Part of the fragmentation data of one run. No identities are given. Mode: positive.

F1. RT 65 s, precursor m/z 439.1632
134.959 153
299.133 120
319.154 90
337.166 197
361.149 276
362.152 101
379.160 999
380.166 189
381.155 195
439.163 117

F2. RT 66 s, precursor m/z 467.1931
134.956 540
307.134 259
309.150 315
311.169 286
327.162 410
329.178 603
347.190 574
389.181 831
407.191 999
408.190 201

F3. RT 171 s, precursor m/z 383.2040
107.046 149
129.074 93
133.099 90
223.096 132
231.101 85
337.164 193
363.174 145
365.198 114
381.188 466
383.204 999

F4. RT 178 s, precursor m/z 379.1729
109.063 103
137.097 103
191.104 100
195.099 111
277.221 140
291.192 130
292.204 96
305.136 102
309.207 101
379.172 999

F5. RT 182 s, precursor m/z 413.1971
137.059 81
143.086 68
157.107 84
203.165 63
249.113 119
331.186 84
333.202 120
411.173 83
411.237 101
413.196 999

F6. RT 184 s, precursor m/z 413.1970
133.102 82
141.068 82
154.085 68
163.108 71
179.103 77
275.189 92
317.202 75
333.207 110
411.175 72
413.195 999

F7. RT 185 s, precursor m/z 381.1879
135.118 91
143.084 101
237.106 89
248.106 93
267.119 236
363.179 92
365.194 143
379.172 999
379.223 103
381.187 398

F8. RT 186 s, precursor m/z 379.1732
145.102 58
251.127 54
265.105 53
267.119 87
277.216 71
291.117 52
361.200 67
363.184 77
377.162 84
379.172 999

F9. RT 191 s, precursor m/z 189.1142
91.057 100
119.050 999
145.100 103
163.042 165
173.100 105

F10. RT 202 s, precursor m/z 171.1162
109.101 440
113.095 465
116.107 732
128.060 541
129.070 999
130.157 599
143.091 422
159.068 433
169.155 404
171.115 844

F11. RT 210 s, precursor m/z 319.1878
109.100 59
162.974 77
165.093 36
167.084 42
199.112 41
207.100 65
219.173 60
317.082 45
319.187 999

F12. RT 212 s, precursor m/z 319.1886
144.088 28
162.975 26
180.984 39
240.985 55
241.153 27
275.167 32
301.220 29
303.156 39
317.171 31
319.189 999

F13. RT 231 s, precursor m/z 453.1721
119.084 32
195.062 64
249.189 52
275.204 72
281.101 105
357.168 57
367.134 60
373.208 61
453.172 999

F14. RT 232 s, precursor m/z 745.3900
135.078 38
155.107 28
331.187 126
332.190 57
371.179 28
393.223 28
395.188 36
437.193 999
438.196 174
439.198 41

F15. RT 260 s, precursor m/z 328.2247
119.084 99
251.211 208
257.187 49
269.221 74
275.200 72
291.196 84
293.212 165
308.198 47
326.209 70
328.225 999

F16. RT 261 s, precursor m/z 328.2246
151.113 47
251.212 128
275.198 49
291.196 102
328.224 999

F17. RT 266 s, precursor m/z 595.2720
109.062 22
289.175 27
301.173 30
315.198 19
331.186 35
332.197 27
357.198 26
449.220 20
593.313 35
595.271 999

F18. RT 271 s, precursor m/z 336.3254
107.084 67
109.099 80
161.132 66
207.209 82
256.168 999
257.173 336
258.172 70
274.180 127
319.296 72
319.338 69

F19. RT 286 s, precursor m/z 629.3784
315.193 228
316.195 122
334.203 41
335.181 45
335.218 72
337.105 282
337.175 999
338.110 95
338.178 224
340.197 48

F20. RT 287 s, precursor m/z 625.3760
315.194 999
316.196 246
317.205 90
331.158 312
333.205 182
337.104 170
337.174 498
349.165 219
622.031 189
623.362 82

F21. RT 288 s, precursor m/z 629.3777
315.191 326
316.198 234
317.203 80
333.203 69
335.184 86
337.105 248
337.175 999
337.230 64
338.107 64
338.178 210

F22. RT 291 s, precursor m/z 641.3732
205.120 38
246.159 302
247.163 36
278.146 29
293.208 26
315.192 29
331.186 54
333.203 999
334.206 200
347.217 42

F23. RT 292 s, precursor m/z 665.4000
227.101 181
268.141 129
285.142 152
333.206 300
334.206 112
353.168 198
355.185 999
356.185 193
357.203 213
358.205 108

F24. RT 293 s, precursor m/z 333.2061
165.088 22
205.120 96
207.099 29
245.151 27
246.160 999
247.162 102
278.149 87
333.204 126

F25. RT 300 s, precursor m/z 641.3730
133.062 30
206.127 80
207.099 316
208.103 29
247.130 30
287.161 73
315.194 80
316.197 21
333.205 999
334.207 170

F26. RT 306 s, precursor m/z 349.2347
105.072 71
117.070 87
181.107 46
275.201 59
347.217 323
349.235 999

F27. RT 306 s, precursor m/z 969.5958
251.095 138
269.106 352
287.115 157
309.136 177
331.157 389
349.169 999
350.172 160
367.179 644
368.180 136
543.299 185

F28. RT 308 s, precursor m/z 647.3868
207.099 346
247.131 257
287.159 286
288.168 228
315.191 808
333.205 872
334.207 999
337.106 196
337.176 260
339.193 670

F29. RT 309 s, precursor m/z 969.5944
251.099 112
269.105 114
291.127 85
309.136 217
331.160 371
349.168 999
350.174 134
367.179 372
368.181 102
543.295 148

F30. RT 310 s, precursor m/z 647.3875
207.098 355
247.129 417
248.133 207
315.193 559
316.197 328
333.203 993
334.207 999
337.103 234
337.175 238
339.192 451

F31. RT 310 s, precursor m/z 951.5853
331.157 456
332.162 120
349.168 999
350.172 230
367.178 485
543.296 190
623.360 375
624.364 127
641.370 458
642.373 228

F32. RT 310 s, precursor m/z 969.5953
251.093 149
269.106 345
291.126 205
331.157 400
332.163 110
349.168 999
350.169 284
367.179 611
543.298 143
641.372 181

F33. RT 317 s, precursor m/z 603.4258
275.199 110
276.203 24
291.192 50
293.210 136
315.193 999
316.196 33

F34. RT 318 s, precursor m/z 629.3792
315.193 999
316.196 615
317.200 156
333.203 53
334.206 73
337.103 168
337.174 263
338.105 50
339.191 146
340.198 63

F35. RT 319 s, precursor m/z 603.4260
147.118 22
275.201 136
291.194 132
292.196 22
293.211 91
294.213 35
315.194 999
316.196 43
333.203 26

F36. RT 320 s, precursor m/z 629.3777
315.193 999
316.197 611
317.199 173
319.225 200
333.206 153
336.249 119
337.103 194
337.174 137
338.175 98
339.193 355

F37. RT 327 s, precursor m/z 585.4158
147.116 117
257.188 114
275.198 253
291.193 227
292.202 159
293.211 122
315.193 999
316.195 232
582.363 149
583.365 100

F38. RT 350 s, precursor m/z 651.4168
230.126 180
315.192 326
316.198 149
317.208 999
318.213 261
336.222 118
339.189 304
359.221 582
360.222 204
361.236 259

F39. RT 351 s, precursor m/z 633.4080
247.129 219
317.208 999
318.213 752
321.240 220
335.220 244
336.222 225
337.105 436
338.108 214
339.192 402
341.211 245

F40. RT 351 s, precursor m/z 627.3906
207.101 50
247.130 58
315.194 145
317.209 999
318.212 194
319.214 45
335.218 218
336.223 37
337.106 76
625.359 41

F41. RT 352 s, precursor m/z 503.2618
107.084 102
131.085 87
147.118 93
241.191 110
333.213 89
416.200 94
443.239 198
444.243 94
501.241 85
503.261 999

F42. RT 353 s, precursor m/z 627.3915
207.095 21
247.130 90
315.192 92
316.195 23
317.209 999
318.212 156
335.218 105
336.222 22
337.104 28

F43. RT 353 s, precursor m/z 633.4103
168.067 119
247.130 320
317.209 999
318.212 931
319.219 274
321.240 342
335.219 458
336.221 236
337.103 421
339.190 368

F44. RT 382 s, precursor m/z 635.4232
235.130 95
317.208 421
318.213 153
319.224 999
320.228 256
321.240 89
337.104 187
341.209 188
343.223 995
344.230 264

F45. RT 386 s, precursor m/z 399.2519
166.047 56
263.119 88
296.295 115
308.260 51
319.224 999
320.225 360
321.220 55
379.167 59

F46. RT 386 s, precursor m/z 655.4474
207.099 181
317.206 171
319.223 999
320.229 250
337.232 401
338.236 196
341.204 431
342.206 133
343.224 306
361.236 245

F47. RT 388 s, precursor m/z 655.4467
317.207 202
319.226 999
320.229 213
321.231 137
337.234 137
338.240 131
341.206 298
342.207 139
343.222 185
364.284 228

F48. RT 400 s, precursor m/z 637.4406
315.228 184
319.222 392
320.229 197
337.101 139
338.104 106
341.206 999
342.209 371
343.224 713
344.227 97
363.183 83

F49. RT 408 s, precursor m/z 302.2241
100.110 35
102.091 72
105.070 34
131.081 36
182.186 30
193.196 81
211.206 59
218.165 50
268.204 28
302.225 999

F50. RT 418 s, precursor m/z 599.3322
120.080 43
134.098 78
135.074 45
152.071 44
227.141 73
229.112 115
244.133 999
245.136 222
356.208 151
533.330 54

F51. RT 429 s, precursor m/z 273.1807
96.090 51
123.118 76
193.196 102
194.197 176
211.204 44
229.215 70
230.221 239
231.225 56
248.229 59
273.180 999

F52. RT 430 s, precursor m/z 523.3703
123.120 59
184.119 78
273.179 999
274.182 115
277.220 65
297.177 212
327.199 65
483.346 109
521.331 67
523.369 611

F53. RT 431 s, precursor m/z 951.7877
267.163 161
285.174 449
303.184 999
304.186 178
321.194 137
495.370 327
496.378 120
513.384 286
723.581 403
724.584 105

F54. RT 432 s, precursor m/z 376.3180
107.086 24
374.218 34
376.316 999

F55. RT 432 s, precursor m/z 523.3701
235.205 23
273.179 999
274.182 162
275.200 45
297.179 156
299.192 34
307.220 23
481.326 26
483.340 24
523.369 628

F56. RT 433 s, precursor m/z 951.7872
267.163 255
285.173 378
303.184 999
304.186 151
321.195 201
495.369 445
513.381 436
723.578 356
724.585 184
741.589 150

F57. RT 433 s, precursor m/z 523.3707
125.073 25
205.122 59
259.204 30
273.180 999
274.183 165
275.186 41
297.181 101
305.216 35
521.324 28
523.369 575

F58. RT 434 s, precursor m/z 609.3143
100.114 49
244.134 132
337.178 53
355.161 352
356.167 89
357.166 132
359.224 67
607.365 70
607.396 55
609.313 999

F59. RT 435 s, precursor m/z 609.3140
216.134 64
244.136 59
266.113 78
277.143 78
355.163 272
356.168 134
357.182 52
606.345 68
607.311 49
609.313 999

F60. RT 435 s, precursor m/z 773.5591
273.180 999
274.184 172
275.191 76
315.160 51
317.174 76
335.193 93
613.405 176
685.381 88
771.522 80
773.563 325

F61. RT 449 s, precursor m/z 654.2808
134.093 93
259.239 219
305.253 86
355.160 296
376.174 68
377.139 87
554.229 66
595.299 457
596.303 134
654.282 999

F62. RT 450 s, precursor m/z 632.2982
134.098 55
244.133 999
245.137 178
327.227 34
353.299 52
354.305 33
357.149 27
389.171 128
390.177 42
632.301 29

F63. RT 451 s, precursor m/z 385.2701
135.118 38
156.139 47
259.242 55
273.030 62
305.247 147
306.250 52
325.268 35
360.178 33
383.264 80
385.269 999

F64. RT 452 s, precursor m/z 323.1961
128.061 56
135.119 57
169.104 56
172.116 70
210.139 52
304.236 70
305.248 115
307.264 125
321.238 120
323.195 999

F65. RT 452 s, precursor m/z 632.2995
134.096 72
244.133 999
245.136 127
353.302 74
355.161 85
356.152 38
389.173 137
390.180 62
629.464 40
632.306 43

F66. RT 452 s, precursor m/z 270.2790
103.075 33
109.102 35
193.194 45
211.206 151
212.209 35
229.216 999
230.218 130
231.221 37
247.226 184
270.279 237

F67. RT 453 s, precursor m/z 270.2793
109.100 69
186.111 44
193.195 83
209.188 45
211.205 173
229.216 999
230.220 150
247.227 246
248.229 53
270.279 543

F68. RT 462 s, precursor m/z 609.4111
244.135 54
245.153 51
315.190 46
332.146 38
333.149 281
334.152 63
355.164 125
356.162 47
607.393 145
609.411 999

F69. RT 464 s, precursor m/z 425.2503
149.023 148
177.167 63
195.117 75
197.083 75
407.290 91
425.250 999

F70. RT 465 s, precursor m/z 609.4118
247.130 45
248.130 67
315.194 69
316.195 68
331.148 46
332.144 62
333.151 215
355.159 84
607.396 176
609.413 999

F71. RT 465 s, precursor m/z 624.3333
134.095 95
216.136 74
266.114 195
273.120 60
291.151 96
323.195 91
355.162 539
356.166 151
622.029 424
624.333 999

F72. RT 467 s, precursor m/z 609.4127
134.100 50
247.127 89
314.180 47
328.233 60
331.148 45
333.150 140
355.161 49
607.339 63
607.398 153
609.412 999

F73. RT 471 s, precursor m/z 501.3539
157.099 111
413.267 56
467.340 51
499.309 104
499.365 101
501.355 999

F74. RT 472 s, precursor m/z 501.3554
172.093 45
273.169 54
302.172 62
499.307 69
499.387 57
501.355 999

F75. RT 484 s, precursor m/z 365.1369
149.132 95
177.167 100
203.179 153
259.240 145
260.242 100
287.232 94
306.255 155
327.229 999
345.241 221
365.134 270

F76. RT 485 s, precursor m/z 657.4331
221.111 144
325.269 198
347.218 79
351.250 430
352.253 82
355.228 999
356.229 237
655.307 117
655.392 124
657.430 288

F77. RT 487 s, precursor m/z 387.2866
185.137 73
305.248 53
327.233 75
367.341 44
385.265 91
387.286 999

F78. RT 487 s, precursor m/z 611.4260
259.242 159
304.233 203
305.245 136
327.230 426
328.232 283
329.236 160
334.164 168
335.169 649
609.413 386
611.428 999

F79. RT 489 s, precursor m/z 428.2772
152.083 44
227.128 38
351.246 46
408.382 57
426.278 54
428.275 999

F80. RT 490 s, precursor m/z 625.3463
145.104 71
266.119 117
355.162 240
356.165 89
393.225 80
591.375 74
622.030 308
623.031 89
623.383 71
625.345 999

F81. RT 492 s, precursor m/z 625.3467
134.098 105
244.136 96
266.113 69
325.212 60
355.164 257
356.168 81
591.373 71
622.032 114
623.388 50
625.346 999

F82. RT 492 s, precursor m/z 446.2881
148.034 25
403.270 53
405.111 41
443.285 30
446.288 999

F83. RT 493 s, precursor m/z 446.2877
148.036 50
149.062 30
171.138 51
403.272 30
427.315 31
446.288 999

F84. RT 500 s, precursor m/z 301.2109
97.099 82
109.102 112
221.224 97
222.229 340
240.239 143
257.250 90
258.252 283
259.253 89
276.262 56
301.211 999

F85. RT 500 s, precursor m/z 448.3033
109.102 50
124.074 43
166.085 68
192.065 30
208.097 46
239.127 38
317.209 40
318.217 33
446.287 207
448.302 999

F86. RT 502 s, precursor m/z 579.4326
133.100 50
301.210 999
302.214 118
303.221 50
323.192 86
325.211 824
326.212 228
327.222 101
454.231 59
579.432 829

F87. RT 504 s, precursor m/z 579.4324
153.956 71
165.127 76
291.188 62
301.211 999
302.213 308
323.198 79
325.210 908
326.213 121
327.228 73
579.431 738

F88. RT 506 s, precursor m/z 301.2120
110.104 34
166.168 36
221.228 31
222.230 225
239.236 30
240.237 55
257.248 133
258.250 246
259.253 81
301.211 999

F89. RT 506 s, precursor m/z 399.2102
130.159 97
183.118 65
296.291 77
315.163 65
351.179 96
364.353 131
369.190 82
380.352 118
382.364 119
399.210 999

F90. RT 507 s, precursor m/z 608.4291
291.189 27
301.210 26
317.201 27
347.188 28
351.227 999
352.230 351
353.233 29
561.375 39
572.437 33
605.422 30

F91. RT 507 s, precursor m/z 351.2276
125.063 54
143.076 53
239.240 79
305.243 149
335.297 81
349.269 125
351.229 999

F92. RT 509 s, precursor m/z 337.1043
149.018 57
257.255 53
295.199 58
335.148 87
335.219 101
335.254 153
337.104 999

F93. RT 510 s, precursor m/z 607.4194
97.101 41
301.211 50
351.226 999
352.231 274
353.227 56
372.199 60
585.415 47
602.420 60
605.429 47
607.411 216

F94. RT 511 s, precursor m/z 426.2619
117.070 32
157.097 28
165.091 27
177.161 38
212.091 37
217.195 28
324.329 37
424.329 33
424.374 28
426.262 999

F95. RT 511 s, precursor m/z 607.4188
219.136 54
301.216 49
333.162 82
351.226 999
352.233 273
353.240 65
561.380 49
585.406 86
605.418 43
607.415 276

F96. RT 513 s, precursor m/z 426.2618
145.102 75
165.091 65
168.073 65
171.091 76
172.076 44
271.171 42
423.288 39
423.361 59
424.325 92
426.262 999

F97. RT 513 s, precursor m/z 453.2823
99.044 66
164.072 51
192.060 49
194.079 57
293.172 59
355.284 90
356.294 49
451.248 59
451.317 202
453.281 999

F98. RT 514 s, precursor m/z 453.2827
99.045 296
100.052 85
212.090 70
355.277 73
356.285 80
377.267 70
451.253 75
451.314 185
451.372 98
453.281 999

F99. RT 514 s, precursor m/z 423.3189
107.085 671
137.134 518
138.052 513
166.049 999
195.102 772
203.178 423
212.098 729
421.292 534
421.325 656
423.320 899

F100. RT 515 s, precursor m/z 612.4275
301.210 164
337.102 125
352.230 162
463.205 188
549.251 326
550.252 308
582.274 123
609.270 999
609.419 150
610.273 911

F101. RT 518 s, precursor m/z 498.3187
148.034 36
173.136 27
189.111 22
425.301 20
454.293 33
495.344 20
495.575 27
496.303 28
496.566 19
498.319 999

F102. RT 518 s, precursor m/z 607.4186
265.140 122
317.201 87
351.227 780
352.229 257
463.212 75
549.246 340
550.252 166
585.413 87
605.420 124
607.418 999

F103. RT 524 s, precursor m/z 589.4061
263.167 87
319.267 58
326.118 59
343.124 63
361.192 112
568.387 65
570.378 82
587.361 101
587.417 79
589.405 999

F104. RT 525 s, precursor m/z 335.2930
133.110 15
135.123 14
173.097 13
207.098 14
254.141 15
317.282 21
333.161 16
333.206 22
333.280 28
335.293 999

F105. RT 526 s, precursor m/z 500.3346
165.128 37
171.052 36
203.104 79
204.108 32
268.109 37
460.302 39
461.315 30
497.321 33
498.319 235
500.335 999

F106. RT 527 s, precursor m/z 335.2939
95.085 14
207.101 45
333.250 16
333.275 21
335.292 999

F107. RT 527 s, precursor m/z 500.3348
166.134 58
179.108 69
203.104 196
205.118 74
221.118 53
275.196 85
293.210 60
485.320 64
498.319 497
500.334 999

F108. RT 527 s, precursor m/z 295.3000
95.087 63
109.102 69
123.118 160
137.133 118
151.149 63
173.153 62
221.224 86
239.235 274
257.248 999
275.258 170

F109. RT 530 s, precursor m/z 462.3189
121.102 30
165.087 37
196.095 38
421.308 47
423.323 31
460.257 42
460.302 173
462.319 999

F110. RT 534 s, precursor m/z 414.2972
335.287 64
384.281 29
396.326 23
414.298 999

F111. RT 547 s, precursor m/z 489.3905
207.099 92
254.098 50
342.164 49
415.183 82
449.305 110
468.350 75
487.368 69
489.389 999

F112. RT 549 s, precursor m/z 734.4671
123.080 96
246.132 112
260.150 115
358.219 91
684.427 226
685.430 134
716.455 999
717.458 299
718.456 136
734.465 154

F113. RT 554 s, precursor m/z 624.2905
477.989 174
545.254 999
546.260 362
573.245 355
574.256 219
605.273 334
606.273 166
621.447 163
622.030 911
624.291 579

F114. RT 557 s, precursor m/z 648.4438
200.162 72
207.104 42
254.106 60
338.110 44
645.270 52
645.479 75
646.464 42
648.445 999

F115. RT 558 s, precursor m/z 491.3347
109.072 42
263.126 209
264.126 66
342.169 50
413.274 68
489.314 53
489.359 120
489.388 177
491.334 999

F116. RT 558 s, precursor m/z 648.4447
109.103 61
150.129 57
167.080 79
180.106 51
263.130 78
277.185 54
337.108 100
393.300 89
418.327 52
648.446 999

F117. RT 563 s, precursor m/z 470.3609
147.117 60
178.091 48
440.350 63
441.350 33
468.356 54
470.360 999

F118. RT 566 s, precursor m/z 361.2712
149.021 36
361.270 999

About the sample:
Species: Cyanobacteria
Mass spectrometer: maXis
Data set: Cyanobacteria Plate 32 33 34
